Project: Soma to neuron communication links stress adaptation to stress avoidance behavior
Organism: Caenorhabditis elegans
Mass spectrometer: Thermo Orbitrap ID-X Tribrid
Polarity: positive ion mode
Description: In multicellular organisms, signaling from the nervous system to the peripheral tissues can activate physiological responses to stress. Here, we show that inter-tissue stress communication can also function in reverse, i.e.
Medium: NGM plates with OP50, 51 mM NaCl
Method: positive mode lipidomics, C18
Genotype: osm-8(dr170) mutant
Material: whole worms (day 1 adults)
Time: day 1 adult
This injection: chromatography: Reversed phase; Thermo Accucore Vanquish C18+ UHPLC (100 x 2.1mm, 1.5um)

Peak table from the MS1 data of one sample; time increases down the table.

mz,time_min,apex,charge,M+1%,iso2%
628.296,1.41,1.8e5,-,-,-
474.249,1.41,1.7e5,-,-,-
426.321,1.41,1.6e5,-,-,-
364.188,1.41,1.4e5,-,-,-
876.416,1.41,1.3e5,-,-,-
359.179,1.41,1.3e5,-,-,-
440.337,1.41,9.9e4,-,-,-
392.228,1.43,4.5e5,-,-,-
325.274,1.43,3.6e5,1,25,-
297.242,1.43,3.5e5,-,-,-
429.227,1.43,3.3e5,-,-,-
304.300,1.43,3.3e5,-,-,-
546.269,1.43,1.8e5,-,-,-
518.275,1.43,1.4e5,-,-,-
832.390,1.43,1.3e5,1,59,-
288.290,1.43,1.2e5,-,-,-
322.238,1.43,1.2e5,-,-,-
360.274,1.43,1.1e5,-,-,-
393.300,1.43,1.1e5,-,-,-
347.226,1.43,1.0e5,-,-,-
343.248,1.43,1.0e5,-,-,-
460.327,1.43,9.9e4,-,-,-
370.259,1.43,9.9e4,-,-,-
388.241,1.46,1.0e6,1,27,-
322.186,1.46,2.6e5,-,-,-
368.316,1.46,2.3e5,-,-,-
351.243,1.46,2.1e5,-,-,-
466.292,1.46,1.5e5,-,-,-
370.331,1.46,1.5e5,-,-,-
490.243,1.46,1.4e5,-,-,-
356.316,1.46,1.2e5,-,-,-
305.211,1.46,1.2e5,-,-,-
350.181,1.46,9.7e4,-,-,-
625.442,1.48,7.9e5,-,-,-
1051.715,1.48,6.7e5,1,61,25
307.263,1.48,4.4e5,1,23,-
311.222,1.48,1.9e5,-,-,-
444.331,1.48,1.2e5,-,-,-
788.363,1.48,1.2e5,-,-,-
314.269,1.48,1.1e5,-,-,-
267.120,1.48,1.1e5,-,-,-
354.300,1.48,1.1e5,-,-,-
518.332,1.48,9.9e4,-,-,-
567.364,1.51,1.0e6,1,31,-
584.306,1.51,5.3e5,1,37,-
309.242,1.51,4.0e5,1,26,-
561.230,1.51,3.9e5,-,-,-
564.338,1.51,2.3e5,-,-,-
330.191,1.51,1.8e5,-,-,-
271.154,1.51,1.8e5,-,-,-
305.247,1.51,1.5e5,-,-,-
597.301,1.51,1.4e5,-,-,-
299.149,1.51,1.4e5,-,-,-
400.269,1.51,1.2e5,-,-,-
326.269,1.51,1.2e5,-,-,-
355.248,1.51,1.1e5,-,-,-
438.233,1.51,1.0e5,-,-,-
516.308,1.53,4.3e5,1,34,-
311.258,1.53,2.7e5,-,-,-
626.353,1.53,1.7e5,-,-,-
376.196,1.53,1.6e5,-,-,-
395.315,1.53,1.5e5,-,-,-
444.259,1.53,1.5e5,-,-,-
523.312,1.53,1.2e5,-,-,-
357.191,1.53,1.2e5,-,-,-
353.157,1.53,1.1e5,-,-,-
378.248,1.56,1.9e5,-,-,-
352.196,1.56,1.6e5,-,-,-
397.183,1.56,1.5e5,-,-,-
576.871,1.56,1.3e5,-,-,-
562.322,1.56,1.3e5,-,-,-
343.211,1.56,1.1e5,-,-,-
288.217,1.56,1.1e5,-,-,-
442.316,1.56,9.9e4,-,-,-
426.233,1.56,9.8e4,-,-,-
613.406,1.58,2.1e5,-,-,-
368.228,1.58,1.3e5,-,-,-
674.364,1.58,1.2e5,-,-,-
450.233,1.58,1.2e5,-,-,-
251.200,1.61,7.5e5,1,23,-
336.201,1.61,3.9e5,-,-,-
361.197,1.61,1.1e5,-,-,-
355.211,1.61,9.6e4,-,-,-
334.186,1.64,7.5e5,1,18,-
641.437,1.64,3.0e5,1,40,-
474.306,1.64,2.0e5,-,-,-
516.243,1.64,1.9e5,-,-,-
492.307,1.64,1.6e5,-,-,-
294.191,1.64,1.5e5,-,-,-
390.285,1.64,1.5e5,-,-,-
268.227,1.64,1.2e5,-,-,-
536.306,1.64,1.0e5,-,-,-
319.263,1.64,1.0e5,-,-,-
401.178,1.64,9.5e4,-,-,-
395.206,1.66,1.0e6,1,24,-
711.406,1.66,2.5e5,1,31,-
696.387,1.66,2.5e5,1,42,-
478.301,1.66,2.2e5,-,-,-
576.369,1.66,2.2e5,-,-,-
559.300,1.66,2.0e5,1,53,-
266.150,1.66,1.9e5,-,-,-
505.183,1.66,1.5e5,-,-,-
327.180,1.66,1.3e5,-,-,-
459.220,1.66,1.2e5,-,-,-
455.225,1.66,1.2e5,-,-,-
263.085,1.66,1.1e5,-,-,-
402.321,1.66,1.1e5,-,-,-
343.174,1.66,1.1e5,-,-,-
457.241,1.66,1.1e5,-,-,-
467.227,1.69,9.8e5,1,21,-
554.332,1.69,9.4e5,1,34,-
318.191,1.69,7.9e5,1,20,-
376.233,1.69,5.1e5,1,19,-
510.269,1.69,4.6e5,-,-,-
525.280,1.69,4.4e5,1,40,-
448.290,1.69,3.9e5,1,23,-
452.322,1.69,3.4e5,-,-,-
568.348,1.69,3.2e5,1,34,-
392.264,1.69,3.0e5,-,-,-
374.254,1.69,2.6e5,-,-,-
388.269,1.69,2.4e5,-,-,-
540.316,1.69,2.1e5,-,-,-
301.164,1.69,2.1e5,-,-,-
587.332,1.69,1.8e5,1,52,-
526.300,1.69,1.7e5,-,-,-
458.293,1.69,1.5e5,-,-,-
629.427,1.69,1.4e5,-,-,-
255.232,1.69,1.2e5,-,-,-
407.247,1.69,1.2e5,-,-,-
292.175,1.69,1.2e5,-,-,-
420.295,1.69,1.2e5,-,-,-
341.268,1.69,1.0e5,-,-,-
457.278,1.69,1.0e5,-,-,-
382.331,1.69,1.0e5,-,-,-
408.259,1.71,3.8e5,-,-,-
334.222,1.71,3.3e5,-,-,-
360.202,1.71,2.2e5,-,-,-
318.227,1.71,1.6e5,-,-,-
522.327,1.71,1.3e5,-,-,-
424.254,1.71,1.3e5,-,-,-
414.226,1.71,1.3e5,-,-,-
536.343,1.71,1.2e5,-,-,-
357.152,1.71,1.2e5,-,-,-
490.264,1.71,1.1e5,-,-,-
443.263,1.71,1.1e5,-,-,-
414.285,1.71,1.1e5,-,-,-
405.268,1.71,9.5e4,-,-,-
384.311,1.74,4.5e5,1,26,-
857.463,1.74,3.1e5,1,46,-
379.216,1.74,2.4e5,-,-,-
492.280,1.74,2.2e5,-,-,-
294.206,1.74,1.9e5,-,-,-
251.128,1.74,1.8e5,-,-,-
442.258,1.74,1.7e5,-,-,-
321.279,1.74,1.7e5,-,-,-
455.171,1.74,1.5e5,-,-,-
444.295,1.74,1.5e5,-,-,-
488.321,1.74,1.2e5,-,-,-
421.263,1.74,1.2e5,-,-,-
388.241,1.76,6.1e5,1,23,-
390.248,1.76,4.0e5,1,20,-
367.320,1.76,2.9e5,-,-,-
464.285,1.76,2.8e5,-,-,-
288.180,1.76,2.4e5,-,-,-
446.326,1.76,2.4e5,-,-,-
434.238,1.76,2.3e5,-,-,-
416.264,1.76,2.3e5,-,-,-
490.301,1.76,1.8e5,-,-,-
491.287,1.76,1.7e5,-,-,-
297.170,1.76,1.5e5,-,-,-
466.301,1.76,1.5e5,-,-,-
283.115,1.76,1.2e5,-,-,-
483.256,1.76,1.1e5,-,-,-
384.274,1.76,1.0e5,-,-,-
478.235,1.79,1.0e6,1,32,32
433.177,1.79,9.3e5,1,28,37
472.290,1.79,7.9e5,1,29,-
256.227,1.79,7.8e5,1,17,-
450.204,1.79,4.4e5,1,31,28
360.238,1.79,3.0e5,-,-,-
384.347,1.79,2.9e5,-,-,-
316.175,1.79,2.4e5,-,-,-
491.231,1.79,2.4e5,-,-,-
298.347,1.79,1.9e5,-,-,-
381.188,1.79,1.2e5,-,-,-
412.378,1.79,1.2e5,-,-,-
493.227,1.79,1.2e5,-,-,-
520.283,1.79,1.1e5,-,-,-
425.112,1.79,1.1e5,-,-,-
372.201,1.79,9.8e4,-,-,-
267.232,1.81,7.8e5,1,16,-
442.791,1.81,4.9e5,-,-,-
564.306,1.81,4.6e5,1,30,-
304.175,1.81,2.7e5,-,-,-
434.274,1.81,2.5e5,-,-,-
323.222,1.81,1.7e5,-,-,-
294.861,1.81,1.7e5,-,-,-
385.222,1.81,1.4e5,-,-,-
904.550,1.81,1.4e5,-,-,-
382.243,1.81,1.2e5,-,-,-
443.292,1.81,1.2e5,-,-,-
458.347,1.81,9.6e4,-,-,-
323.258,1.84,8.6e5,1,21,-
257.138,1.84,2.1e5,-,-,-
528.410,1.84,1.5e5,-,-,-
522.259,1.84,1.4e5,-,-,-
400.342,1.84,1.2e5,-,-,-
345.152,1.84,1.2e5,-,-,-
480.308,1.86,5.4e5,1,33,-
640.361,1.86,4.8e5,1,48,-
352.233,1.86,2.3e5,-,-,-
491.796,1.86,1.1e5,-,-,-
1121.720,1.89,4.1e5,1,69,25
374.578,1.89,1.6e5,-,-,-
383.167,1.89,1.5e5,-,-,-
504.316,1.89,1.3e5,-,-,-
276.180,1.89,1.1e5,-,-,-
377.305,1.89,1.1e5,-,-,-
561.364,1.91,9.7e5,2,70,-
431.295,1.91,1.8e5,-,-,-
484.384,1.91,1.8e5,-,-,-
311.146,1.91,1.5e5,-,-,-
315.180,1.91,1.4e5,-,-,-
443.225,1.91,1.3e5,-,-,-
345.191,1.91,1.3e5,-,-,-
411.310,1.91,1.1e5,-,-,-
410.326,1.91,9.6e4,-,-,-
357.214,1.94,6.7e5,2,33,-
735.404,1.94,4.9e5,1,37,-
268.263,1.94,3.3e5,-,-,-
286.274,1.94,3.1e5,-,-,-
452.249,1.94,2.4e5,-,-,-
440.358,1.94,2.3e5,-,-,-
396.332,1.94,2.0e5,-,-,-
374.326,1.94,1.8e5,-,-,-
339.141,1.94,1.8e5,-,-,-
294.243,1.94,1.5e5,-,-,-
742.476,1.94,1.2e5,-,-,-
522.291,1.94,1.2e5,-,-,-
488.285,1.94,1.2e5,-,-,-
313.143,1.97,1.9e5,-,-,-
355.284,1.97,1.6e5,-,-,-
567.364,1.99,8.7e5,1,32,-
476.276,1.99,2.7e5,1,44,-
430.960,1.99,1.8e5,-,-,-
438.261,1.99,1.6e5,-,-,-
598.884,1.99,1.5e5,-,-,-
352.306,1.99,1.3e5,-,-,-
540.305,1.99,1.1e5,-,-,-
468.308,2.02,5.2e5,1,23,-
328.203,2.02,3.8e5,-,-,-
645.937,2.02,3.6e5,2,77,-
286.157,2.02,3.1e5,-,-,-
373.261,2.02,2.0e5,-,-,-
281.165,2.02,1.3e5,-,-,-
528.271,2.02,1.2e5,-,-,-
271.115,2.02,1.0e5,-,-,-
654.376,2.02,9.8e4,-,-,-
308.279,2.02,9.7e4,-,-,-
267.172,2.04,9.0e5,1,17,-
334.178,2.04,4.5e5,1,18,35
269.247,2.04,4.4e5,1,18,-
506.323,2.04,3.2e5,1,26,-
291.253,2.04,2.6e5,-,-,-
335.279,2.04,1.7e5,-,-,-
273.170,2.04,9.7e4,-,-,-
292.224,2.09,1.4e5,-,-,-
698.403,2.09,1.3e5,-,-,-
398.363,2.09,1.0e5,-,-,-
666.377,2.12,2.2e5,1,39,-
349.241,2.12,1.8e5,-,-,-
605.390,2.12,1.8e5,-,-,-
682.371,2.12,1.4e5,-,-,-
265.144,2.12,1.3e5,-,-,-
616.360,2.12,1.3e5,1,48,-
303.193,2.12,1.2e5,-,-,-
377.127,2.14,2.1e5,-,-,-
426.261,2.14,2.0e5,-,-,-
326.269,2.14,1.2e5,-,-,-
798.390,2.14,1.2e5,-,-,-
452.277,2.17,3.0e5,-,-,-
279.149,2.17,2.6e5,-,-,-
397.095,2.17,1.7e5,-,-,-
301.129,2.17,1.6e5,-,-,-
270.279,2.17,1.2e5,-,-,-
399.250,2.19,7.0e5,1,20,-
502.292,2.19,5.6e5,-,-,-
395.100,2.19,5.0e5,-,-,-
332.331,2.19,3.4e5,-,-,-
366.264,2.19,2.0e5,-,-,-
692.392,2.19,1.8e5,1,52,-
386.326,2.19,1.6e5,-,-,-
586.452,2.19,1.5e5,-,-,-
338.232,2.19,1.2e5,-,-,-
630.478,2.22,9.9e4,-,-,-
258.243,2.25,3.5e5,-,-,-
566.318,2.25,1.2e5,-,-,-
314.269,2.25,1.0e5,-,-,-
432.310,2.27,7.6e5,-,-,-
655.900,2.27,2.5e5,-,-,-
329.157,2.27,2.1e5,-,-,-
812.421,2.27,1.4e5,-,-,-
739.971,2.27,1.1e5,-,-,-
328.284,2.27,1.1e5,-,-,-
295.263,2.30,3.3e5,-,-,-
351.253,2.30,2.1e5,-,-,-
542.426,2.30,1.9e5,-,-,-
320.258,2.30,1.3e5,-,-,-
316.248,2.30,1.0e5,-,-,-
420.295,2.30,9.8e4,-,-,-
498.400,2.32,2.3e5,1,28,-
598.382,2.32,2.1e5,-,-,-
391.320,2.32,1.9e5,-,-,-
424.342,2.35,1.8e5,-,-,-
366.248,2.35,1.2e5,-,-,-
325.162,2.35,1.2e5,-,-,-
502.292,2.37,7.5e5,1,29,-
454.373,2.37,2.9e5,-,-,-
460.269,2.37,2.2e5,-,-,-
300.326,2.37,2.1e5,-,-,-
520.816,2.37,1.8e5,-,-,-
706.408,2.40,2.6e5,1,53,-
418.280,2.40,2.4e5,-,-,-
327.141,2.40,1.4e5,-,-,-
689.963,2.40,1.3e5,2,61,-
504.305,2.40,1.3e5,-,-,-
1040.626,2.40,1.2e5,1,69,-
605.892,2.40,1.0e5,-,-,-
434.311,2.40,9.9e4,-,-,-
377.236,2.40,9.7e4,-,-,-
320.207,2.42,3.2e5,-,-,-
410.347,2.42,2.9e5,-,-,-
642.377,2.42,2.6e5,1,39,-
682.407,2.42,2.3e5,1,39,-
351.289,2.42,2.2e5,-,-,-
366.321,2.42,2.1e5,-,-,-
304.212,2.42,1.6e5,-,-,-
332.243,2.42,1.5e5,-,-,-
592.359,2.42,1.2e5,-,-,-
740.473,2.42,1.1e5,-,-,-
396.347,2.42,1.0e5,-,-,-
513.809,2.45,3.7e5,2,70,-
1026.610,2.45,2.4e5,-,-,-
500.274,2.45,2.2e5,-,-,-
349.295,2.45,2.2e5,-,-,-
674.402,2.45,1.7e5,1,44,-
422.238,2.45,1.3e5,-,-,-
394.352,2.45,9.9e4,-,-,-
305.268,2.47,3.5e5,-,-,-
272.295,2.47,3.4e5,-,-,-
466.301,2.47,1.4e5,-,-,-
581.379,2.47,1.4e5,-,-,-
289.164,2.47,1.1e5,-,-,-
518.296,2.47,1.0e5,-,-,-
327.251,2.47,1.0e5,-,-,-
296.258,2.50,4.1e5,1,22,-
542.321,2.50,3.1e5,-,-,-
414.321,2.50,1.8e5,-,-,-
322.295,2.50,1.2e5,-,-,-
302.160,2.50,1.1e5,-,-,-
440.277,2.52,5.7e5,-,-,-
600.468,2.52,1.5e5,-,-,-
350.326,2.52,1.4e5,-,-,-
668.392,2.52,1.2e5,-,-,-
536.343,2.52,1.1e5,-,-,-
516.316,2.52,1.0e5,-,-,-
644.494,2.52,1.0e5,-,-,-
362.217,2.55,9.3e5,1,22,-
502.274,2.55,2.1e5,-,-,-
580.359,2.55,2.1e5,-,-,-
273.185,2.55,1.6e5,-,-,-
416.300,2.55,1.5e5,-,-,-
309.131,2.55,9.7e4,-,-,-
258.221,2.58,3.3e5,-,-,-
407.247,2.58,1.2e5,-,-,-
504.280,2.58,1.1e5,-,-,-
372.347,2.60,2.6e5,-,-,-
622.370,2.60,2.1e5,-,-,-
842.453,2.60,2.0e5,-,-,-
326.378,2.60,1.7e5,-,-,-
482.296,2.60,1.5e5,-,-,-
323.146,2.60,1.3e5,-,-,-
655.398,2.63,3.9e5,-,-,-
432.295,2.63,3.3e5,1,23,-
634.452,2.63,1.7e5,-,-,-
354.336,2.63,1.2e5,-,-,-
412.342,2.65,7.8e5,1,31,-
258.279,2.65,2.6e5,-,-,-
332.170,2.65,1.3e5,-,-,-
362.253,2.65,1.3e5,-,-,-
460.326,2.65,1.3e5,-,-,-
508.275,2.65,1.1e5,-,-,-
618.376,2.68,4.3e5,1,39,-
512.415,2.68,2.6e5,-,-,-
590.426,2.68,2.0e5,-,-,-
556.441,2.68,2.0e5,-,-,-
550.322,2.68,1.6e5,-,-,-
365.305,2.68,1.3e5,-,-,-
502.337,2.68,1.1e5,-,-,-
546.399,2.70,2.2e5,-,-,-
